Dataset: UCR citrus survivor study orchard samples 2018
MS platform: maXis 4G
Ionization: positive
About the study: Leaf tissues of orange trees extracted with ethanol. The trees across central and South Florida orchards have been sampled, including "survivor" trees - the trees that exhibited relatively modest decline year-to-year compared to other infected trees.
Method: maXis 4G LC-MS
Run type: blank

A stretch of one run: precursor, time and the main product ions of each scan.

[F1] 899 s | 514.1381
add_peak(259.0960, 100.0)
add_peak(243.0650, 27.8)
add_peak(229.0878, 15.9)
add_peak(400.0909, 14.6)
add_peak(283.0872, 14.0)
add_peak(492.9521, 11.8)
add_peak(213.0537, 11.1)
add_peak(252.0714, 10.7)
add_peak(282.0829, 9.6)
add_peak(281.0769, 9.1)
add_peak(251.0657, 8.7)
add_peak(409.1016, 8.3)
add_peak(474.9285, 6.8)
add_peak(260.0991, 6.7)

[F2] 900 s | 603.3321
add_peak(345.2410, 100.0)
add_peak(349.1413, 89.7)
add_peak(243.1744, 26.3)
add_peak(346.2413, 17.6)
add_peak(213.0560, 16.5)
add_peak(350.1447, 15.7)
add_peak(243.0637, 13.9)
add_peak(281.0785, 12.4)
add_peak(125.0573, 9.5)
add_peak(228.0782, 7.3)
add_peak(374.0100, 6.2)
add_peak(491.1417, 6.2)
add_peak(81.0308, 5.7)
add_peak(183.1008, 4.4)

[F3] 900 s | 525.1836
add_peak(265.0831, 100.0)
add_peak(281.0791, 39.6)
add_peak(267.0961, 31.9)
add_peak(266.0847, 17.8)
add_peak(243.0620, 11.3)
add_peak(282.0834, 7.5)
add_peak(213.0595, 7.1)
add_peak(371.1149, 5.6)
add_peak(522.1298, 5.0)
add_peak(411.1419, 4.8)
add_peak(291.0879, 4.7)
add_peak(268.1083, 4.2)
add_peak(297.0552, 3.9)
add_peak(188.8706, 3.8)

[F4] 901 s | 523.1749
add_peak(265.0842, 100.0)
add_peak(281.0809, 44.2)
add_peak(266.0890, 25.6)
add_peak(267.0977, 14.6)
add_peak(243.0651, 14.1)
add_peak(299.0923, 11.1)
add_peak(300.0949, 8.1)
add_peak(244.0676, 6.5)
add_peak(228.0802, 6.4)
add_peak(214.0592, 6.3)
add_peak(400.1059, 6.2)
add_peak(229.0865, 6.1)
add_peak(185.0598, 5.7)
add_peak(259.0950, 5.3)
